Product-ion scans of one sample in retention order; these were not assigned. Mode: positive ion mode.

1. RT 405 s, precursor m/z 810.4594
98.0583 : 3
102.0524 : 4
110.0702 : 5
116.0693 : 6
120.0789 : 7
126.0551 : 4
175.1055 : 4
186.1251 : 4
195.1129 : 6
197.1278 : 7
199.1082 : 5
200.1411 : 7
211.1428 : 4
213.1236 : 4
215.1380 : 10
227.1038 : 7
228.1353 : 8
229.1549 : 23
230.1147 : 6
244.1310 : 11
245.1136 : 21
263.1398 : 46
264.1433 : 10
284.1254 : 6
308.1950 : 4
312.1941 : 3
326.2088 : 16
344.1826 : 9
360.1928 : 100
361.1965 : 21
409.2422 : 5
472.2960 : 4
516.8068 : 3
551.2402 : 4
583.3179 : 6
638.3491 : 9

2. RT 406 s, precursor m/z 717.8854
101.0701 : 3
116.0695 : 3
169.1338 : 12
200.1397 : 15
215.1392 : 3
228.1342 : 7
229.1547 : 13
230.1131 : 6
244.1287 : 11
245.1135 : 100
246.1164 : 11
310.1400 : 5
326.2086 : 6
342.1811 : 7
343.1838 : 3
360.1924 : 7
373.1756 : 3
381.2141 : 6
409.2079 : 23
410.2109 : 5
455.2629 : 6
472.2888 : 3
480.2840 : 6
508.2760 : 28
509.2793 : 11
555.3290 : 3
583.3230 : 23
584.3276 : 8
607.3428 : 24
608.3489 : 8
609.3423 : 3
638.3284 : 4
638.6549 : 3
638.9937 : 4
682.3888 : 4
717.8848 : 3

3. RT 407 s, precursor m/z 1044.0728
245.1132 : 100
246.1165 : 11
342.1815 : 3
355.1616 : 3
373.1714 : 6
455.2657 : 4
472.2909 : 2
583.3232 : 15
584.3262 : 6
638.3505 : 2
827.4254 : 23
828.4275 : 11
829.4312 : 3
865.4731 : 2
1044.0757 : 3

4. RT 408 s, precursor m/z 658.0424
101.0696 : 3
211.1449 : 3
227.1032 : 3
229.1533 : 3
245.1132 : 100
246.1162 : 10
247.1180 : 3
342.1805 : 8
343.1837 : 3
373.1727 : 2
376.2199 : 2
414.2194 : 10
414.7206 : 6
415.7416 : 5
424.7473 : 5
425.2512 : 4
455.2640 : 7
456.2683 : 2
472.2914 : 3
474.2825 : 6
474.7442 : 2
474.7845 : 3
523.8165 : 16
524.3163 : 9
524.8195 : 3
555.3286 : 3
573.3505 : 15
573.8534 : 10
574.3546 : 3
583.3242 : 20
584.3285 : 9
622.3765 : 2
658.0455 : 7

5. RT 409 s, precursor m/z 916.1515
116.0702 : 7
120.0802 : 8
169.1335 : 5
183.1489 : 5
195.1132 : 6
197.1277 : 6
215.1391 : 6
217.1317 : 7
226.1201 : 5
229.1546 : 18
230.1140 : 7
242.1485 : 5
244.1297 : 5
245.1134 : 100
246.1157 : 11
296.1945 : 11
326.2061 : 7
340.1635 : 5
342.1811 : 16
344.1814 : 15
356.1431 : 5
360.1938 : 5
373.1684 : 7
383.2303 : 10
417.1903 : 5
425.2484 : 6
427.2720 : 7
435.1977 : 8
455.2667 : 8
555.3256 : 6
583.3257 : 24
584.3248 : 11
638.3533 : 5
827.4264 : 10
887.4280 : 7
888.4364 : 8

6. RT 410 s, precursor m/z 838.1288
101.0699 : 2
245.1133 : 100
246.1167 : 11
340.1626 : 2
342.1816 : 4
373.1719 : 3
453.2454 : 4
455.2659 : 4
545.8004 : 3
583.3237 : 17
584.3265 : 6
611.3483 : 2
635.3514 : 3
636.3403 : 2
638.3499 : 4
645.8562 : 2
653.3614 : 22
654.3643 : 8
827.4254 : 6
828.4282 : 3
838.1338 : 10

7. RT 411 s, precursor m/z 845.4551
101.0701 : 3
173.1293 : 7
215.1402 : 2
226.1184 : 5
229.1553 : 2
230.1146 : 2
245.1134 : 100
246.1161 : 14
326.2090 : 3
340.1611 : 4
342.1811 : 3
344.1829 : 4
373.1746 : 3
453.2451 : 6
454.2487 : 3
455.2635 : 3
545.7973 : 5
583.3210 : 6
622.3394 : 8
622.8398 : 6
623.3416 : 3
635.3525 : 3
638.3527 : 6
653.3596 : 13
654.3630 : 5
778.4099 : 2
778.7543 : 3
779.0899 : 3
779.4189 : 3
783.7431 : 4
784.0774 : 5
784.4100 : 3
827.4260 : 3
843.3971 : 74
843.5547 : 2
845.4608 : 10

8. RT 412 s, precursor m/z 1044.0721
245.1131 : 100
246.1162 : 10
308.1963 : 2
342.1806 : 4
344.1799 : 2
355.1607 : 3
356.1465 : 2
373.1720 : 8
374.1783 : 3
455.2638 : 4
583.3236 : 15
584.3261 : 6
827.4247 : 21
828.4286 : 9
829.4313 : 3
865.4724 : 2
926.4921 : 2
1044.0767 : 3

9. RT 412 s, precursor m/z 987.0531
101.0697 : 3
245.1132 : 100
246.1163 : 10
247.1197 : 2
342.1819 : 4
355.1627 : 3
356.1460 : 2
373.1716 : 9
427.2691 : 2
455.2644 : 4
583.3242 : 18
584.3275 : 6
827.4261 : 12
828.4266 : 6
984.4701 : 5
985.4796 : 3
987.0551 : 2

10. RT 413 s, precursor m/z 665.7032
116.0702 : 21
124.0799 : 12
133.0856 : 38
155.1006 : 14
177.1121 : 39
183.1491 : 14
199.1263 : 17
211.1443 : 23
213.0870 : 11
213.1597 : 11
215.1404 : 9
221.1398 : 12
229.1548 : 49
230.1118 : 13
243.1516 : 13
244.1307 : 14
245.1131 : 75
312.2290 : 12
326.2073 : 60
344.1825 : 57
345.1826 : 11
395.2671 : 9
424.7490 : 15
425.2097 : 100
425.7099 : 46
426.2136 : 13
474.7438 : 10
475.2441 : 10
523.8207 : 35
524.3167 : 26
568.2975 : 12
573.3519 : 36
573.8531 : 27
583.3228 : 14
663.4515 : 14
665.7080 : 34

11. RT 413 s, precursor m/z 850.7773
173.1282 : 8
198.1218 : 5
201.1227 : 4
226.1186 : 7
229.1552 : 6
230.1134 : 11
244.1284 : 7
245.1132 : 100
246.1161 : 19
326.2084 : 7
340.1612 : 5
344.1829 : 4
360.1902 : 4
453.2470 : 5
454.2419 : 5
560.3063 : 4
583.3189 : 7
622.8376 : 4
653.3602 : 7
654.3656 : 4
779.0899 : 4
783.7447 : 11
784.0767 : 8
784.4133 : 9
784.7469 : 8
785.0704 : 3
827.4283 : 5
845.4098 : 4
845.7906 : 8
846.1292 : 6
846.4475 : 4
846.7937 : 4
847.9276 : 5
848.4612 : 4
848.4899 : 4
850.7849 : 8

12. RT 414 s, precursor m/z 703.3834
116.0692 : 48
133.0846 : 14
166.0890 : 11
200.1398 : 22
201.1254 : 18
215.1408 : 24
228.1343 : 12
229.1537 : 73
230.1142 : 52
244.1279 : 29
245.1121 : 100
246.1146 : 11
326.1712 : 12
326.2075 : 49
327.2118 : 13
342.1799 : 11
344.1760 : 13
360.1920 : 19
425.2097 : 29
425.7104 : 33
467.2734 : 15
475.2576 : 11
583.3301 : 16
627.6833 : 13
628.0118 : 28
628.3387 : 27
628.6747 : 16
630.8617 : 22
632.9985 : 18
633.3398 : 14
699.3881 : 13
700.4141 : 12
701.0861 : 14
701.3494 : 12
701.3904 : 18
703.3785 : 16

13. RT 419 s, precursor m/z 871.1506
199.1083 : 3
226.1189 : 2
227.1030 : 13
296.1965 : 2
326.1711 : 2
340.1620 : 3
342.1808 : 4
344.1815 : 100
345.1850 : 18
346.1868 : 2
395.2659 : 2
453.2455 : 7
455.2640 : 4
463.7531 : 2
472.2405 : 4
472.2909 : 3
540.2790 : 2
545.7983 : 4
546.3008 : 2
583.3239 : 24
584.3265 : 8
585.3281 : 2
635.3506 : 4
638.3494 : 5
645.8567 : 3
646.3599 : 2
653.3616 : 35
654.3641 : 12
655.3665 : 2
660.8838 : 2
682.3900 : 2
793.9529 : 2
842.9815 : 5
843.4832 : 4
843.9859 : 2
871.1541 : 12

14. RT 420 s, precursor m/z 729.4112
101.0696 : 4
118.0851 : 10
199.1079 : 6
200.1395 : 38
201.1426 : 4
227.1025 : 20
228.1342 : 32
229.1364 : 4
245.1147 : 4
247.1288 : 4
326.1720 : 4
342.1803 : 8
344.1816 : 100
345.1842 : 16
368.2063 : 5
405.2137 : 7
405.7157 : 4
455.2647 : 9
463.7536 : 22
464.2552 : 10
467.2752 : 10
467.7746 : 6
472.2904 : 4
516.8087 : 13
517.3098 : 7
531.3033 : 6
531.8060 : 4
580.8384 : 20
581.3391 : 12
583.3232 : 29
584.3257 : 11
630.3727 : 26
630.8735 : 21
631.3743 : 7
638.3498 : 4
729.4168 : 12

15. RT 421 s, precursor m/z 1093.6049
199.1078 : 2
227.1028 : 11
247.1288 : 2
326.1723 : 2
342.1826 : 2
344.1816 : 100
345.1849 : 16
346.1867 : 2
454.2299 : 2
455.2647 : 2
472.2394 : 8
583.3242 : 11
584.3266 : 3
585.3254 : 2
865.4706 : 2
926.4896 : 23
927.4916 : 13
928.4959 : 3
1093.6106 : 3

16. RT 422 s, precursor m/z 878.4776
173.1285 : 7
199.1079 : 4
201.1235 : 3
226.1189 : 6
227.1029 : 15
230.1138 : 5
245.1129 : 7
296.1976 : 4
331.1614 : 4
340.1625 : 7
344.1815 : 100
345.1847 : 16
346.1875 : 3
453.2463 : 11
455.2631 : 3
472.2406 : 5
474.7436 : 6
540.2781 : 4
545.8005 : 4
546.3024 : 3
583.3239 : 8
584.3260 : 3
635.3493 : 5
636.3402 : 3
638.3499 : 7
645.8538 : 4
653.3609 : 29
654.3634 : 11
671.8717 : 7
672.3772 : 6
672.8755 : 5
811.7780 : 4
816.7599 : 4
817.1001 : 6
817.4391 : 4
878.4801 : 17

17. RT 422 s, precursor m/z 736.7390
133.0860 : 12
183.1133 : 10
200.1393 : 100
227.1034 : 10
228.1339 : 67
229.1348 : 12
229.1568 : 13
245.1125 : 47
326.2098 : 13
344.1808 : 72
345.1858 : 11
368.2052 : 15
467.2753 : 25
467.7767 : 12
474.7469 : 71
475.2463 : 48
475.7452 : 17
516.8064 : 17
517.3071 : 19
580.8455 : 11
581.3401 : 9
583.3226 : 16
630.3694 : 26
630.8729 : 11
631.3739 : 11
638.3552 : 10
660.6970 : 23
661.0320 : 17
661.3585 : 22
661.7000 : 21
662.0309 : 12
666.0213 : 38
666.3572 : 44
666.6854 : 14
671.8780 : 10
736.7440 : 32

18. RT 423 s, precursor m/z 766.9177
116.0699 : 17
133.0602 : 13
133.0852 : 28
166.0885 : 15
177.1113 : 19
197.1282 : 22
214.1195 : 17
227.1018 : 15
229.1157 : 14
229.1543 : 47
230.1127 : 23
236.1006 : 13
244.1300 : 16
245.1127 : 64
315.1658 : 12
326.2089 : 48
327.2087 : 16
342.1801 : 16
344.1824 : 100
345.1875 : 25
346.1881 : 15
381.2112 : 20
409.2075 : 26
455.2626 : 14
508.2729 : 47
509.2742 : 16
525.2701 : 12
583.3203 : 47
584.3313 : 14
585.3325 : 12
607.3462 : 26
608.3410 : 23
679.9177 : 12
686.4036 : 13
733.0342 : 21
763.4363 : 14

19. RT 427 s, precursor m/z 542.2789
116.0695 : 100
120.0551 : 10
120.0803 : 28
124.0826 : 5
127.0859 : 5
133.0843 : 11
136.0748 : 43
155.0811 : 14
167.0828 : 6
169.0976 : 6
183.1491 : 33
187.1067 : 9
211.1447 : 6
213.0874 : 28
213.1216 : 5
215.1013 : 5
215.1391 : 11
217.1345 : 16
218.0917 : 5
229.1549 : 26
230.1119 : 5
240.1725 : 6
245.1281 : 17
255.1110 : 5
266.1523 : 5
284.1594 : 10
312.1545 : 9
337.2249 : 19
338.2273 : 6
365.2178 : 6
408.6987 : 6
437.2155 : 5
447.2233 : 10
455.2679 : 5
473.2742 : 6
475.2166 : 10

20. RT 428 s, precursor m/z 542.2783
116.0694 : 100
117.0729 : 9
120.0534 : 6
120.0795 : 10
132.1012 : 6
133.0851 : 11
136.0746 : 40
155.0820 : 10
183.1489 : 21
187.1075 : 6
211.1444 : 8
213.0872 : 19
215.1395 : 10
217.1350 : 8
229.1550 : 26
230.1565 : 6
245.1305 : 6
284.1624 : 12
312.1548 : 7
337.2246 : 26
342.1820 : 5
365.2200 : 13
420.2212 : 5
429.7291 : 6
430.2324 : 6
437.2149 : 15
446.7509 : 5
447.2258 : 6
468.7489 : 9
473.2791 : 6
475.2190 : 8
485.7388 : 17
486.2420 : 8
528.2806 : 16
528.7837 : 21
542.2833 : 8

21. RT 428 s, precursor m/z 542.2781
116.0694 : 100
117.0727 : 6
120.0809 : 7
133.0853 : 7
136.0750 : 39
155.0809 : 13
183.1482 : 32
211.1443 : 10
213.0862 : 16
217.1329 : 8
229.1551 : 24
240.1701 : 5
245.1278 : 9
261.1325 : 5
284.1597 : 17
285.1634 : 5
312.1551 : 8
337.2230 : 21
338.6890 : 5
341.1805 : 6
365.2202 : 17
408.7000 : 8
420.2180 : 10
429.7306 : 9
437.2117 : 24
437.7173 : 6
447.2239 : 6
466.2345 : 6
475.2205 : 9
485.7379 : 20
486.2403 : 9
486.7407 : 6
528.2806 : 18
528.7853 : 16
539.2807 : 5
542.2834 : 6

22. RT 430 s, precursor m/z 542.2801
116.0694 : 100
117.0728 : 6
120.0786 : 9
133.0845 : 4
136.0754 : 41
155.0812 : 8
177.1130 : 4
183.1500 : 21
187.1083 : 9
211.1455 : 4
213.0869 : 14
217.1336 : 6
229.1546 : 27
245.1288 : 8
284.1636 : 14
337.2243 : 20
338.2263 : 4
365.1563 : 5
365.2189 : 15
367.2070 : 5
420.2203 : 5
429.2128 : 5
429.7329 : 5
430.2311 : 6
437.2107 : 20
437.7117 : 8
475.2164 : 9
485.7400 : 12
486.2409 : 8
486.7457 : 6
528.2842 : 23
528.7828 : 10
533.2511 : 7
540.3013 : 5
540.3819 : 4
542.2860 : 9

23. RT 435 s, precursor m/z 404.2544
107.0842 : 3
119.0846 : 13
132.0799 : 2
134.0953 : 47
135.0982 : 3
146.0961 : 24
160.1097 : 2
202.1591 : 100
203.1622 : 16
211.1441 : 2
245.1643 : 12
246.1686 : 3
259.1808 : 20
260.1839 : 3
287.1751 : 11
291.1702 : 71
292.1730 : 11
293.1755 : 2
404.2550 : 24

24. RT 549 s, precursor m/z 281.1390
100.0748 : 11
100.9282 : 11
105.0699 : 24
106.0723 : 22
106.9911 : 12
107.0853 : 100
108.0874 : 21
109.0621 : 30
109.1003 : 14
114.0900 : 13
119.0574 : 18
119.0844 : 20
120.0686 : 14
124.0056 : 16
124.0825 : 12
131.0006 : 25
133.0994 : 21
135.0793 : 64
136.0783 : 18
144.0487 : 22
149.0683 : 12
151.0967 : 17
151.9987 : 13
152.0592 : 15
156.0352 : 13
158.0623 : 13
161.9273 : 14
168.0815 : 19
180.0883 : 16
183.0352 : 26
201.0486 : 14
209.8790 : 14
213.9228 : 14
223.0586 : 13
234.2192 : 13
269.0479 : 11

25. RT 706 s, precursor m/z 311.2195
99.9446 : 5
117.9680 : 5
131.0826 : 5
138.0652 : 5
140.8729 : 5
142.9619 : 5
144.0026 : 5
144.9553 : 6
156.8872 : 17
160.9586 : 5
164.8680 : 7
170.0237 : 6
179.0024 : 5
181.0852 : 5
181.1188 : 5
183.1037 : 6
186.0226 : 6
187.0205 : 5
199.1089 : 5
200.8634 : 5
207.1445 : 7
210.1173 : 5
224.0428 : 7
226.9087 : 5
238.0058 : 6
238.1582 : 5
245.1296 : 5
268.0433 : 5
271.0618 : 7
274.8501 : 5
275.1159 : 5
286.2573 : 5
291.0828 : 7
308.1907 : 6
308.2395 : 8
311.2200 : 100

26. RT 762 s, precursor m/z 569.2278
133.0865 : 4
158.9645 : 3
175.0337 : 6
184.8843 : 2
211.1434 : 2
216.9239 : 2
226.9498 : 3
230.1164 : 1
233.1172 : 1
233.1338 : 1
238.9340 : 1
249.1228 : 1
256.0098 : 2
269.0393 : 1
276.9665 : 2
296.0888 : 1
305.1197 : 1
333.1243 : 1
336.9630 : 2
337.1717 : 2
365.0425 : 1
400.9506 : 1
414.9517 : 2
425.2107 : 2
428.7722 : 1
441.3036 : 2
446.9585 : 1
460.7453 : 2
484.8109 : 1
489.0246 : 1
489.9220 : 2
504.3224 : 2
539.1529 : 1
563.9242 : 1
567.4170 : 1
569.2309 : 100

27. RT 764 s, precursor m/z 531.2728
107.0845 : 2
111.0434 : 3
119.0848 : 100
120.0879 : 10
133.0640 : 12
135.0795 : 4
263.1273 : 5

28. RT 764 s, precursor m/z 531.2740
111.0427 : 3
119.0846 : 100
120.0881 : 10
129.0541 : 2
133.0634 : 13
135.0789 : 3
263.1282 : 7

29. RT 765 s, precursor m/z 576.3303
111.0439 : 5
119.0847 : 100
120.0881 : 7
133.0640 : 13
135.0803 : 5
263.1282 : 14
264.1313 : 4
397.1999 : 4
398.2023 : 2
411.1819 : 3
531.2747 : 7
532.2753 : 2

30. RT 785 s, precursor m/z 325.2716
96.9218 : 3
97.1007 : 3
98.9612 : 5
109.1004 : 3
111.0385 : 3
115.9639 : 6
118.9683 : 4
122.0943 : 3
123.9373 : 3
127.1099 : 4
129.0520 : 3
133.9746 : 3
152.9452 : 3
153.0992 : 4
156.9520 : 3
162.9877 : 4
171.9677 : 3
179.0077 : 3
194.8645 : 3
196.9262 : 3
200.9992 : 3
208.8718 : 3
210.1031 : 4
218.8850 : 3
220.8816 : 3
228.8700 : 3
238.8814 : 3
239.1629 : 4
278.1107 : 5
278.1893 : 3
283.1362 : 3
283.2315 : 3
321.3199 : 3
322.2511 : 6
323.2250 : 3
325.2711 : 100

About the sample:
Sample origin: Photorhabdus or Xenorhabdus
Mass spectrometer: impact
Study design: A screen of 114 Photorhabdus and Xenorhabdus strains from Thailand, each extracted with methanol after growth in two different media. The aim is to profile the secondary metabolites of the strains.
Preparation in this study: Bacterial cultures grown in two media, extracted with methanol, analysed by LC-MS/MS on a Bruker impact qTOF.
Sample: method: Bruker impact qTOF LC-MS/MS; extract: methanol; material: bacterial culture extract
Study: PhotoXeno Thai screen
Keywords: Thailand, Bacteria, Xenorhabdus, Photorhabdus
Repository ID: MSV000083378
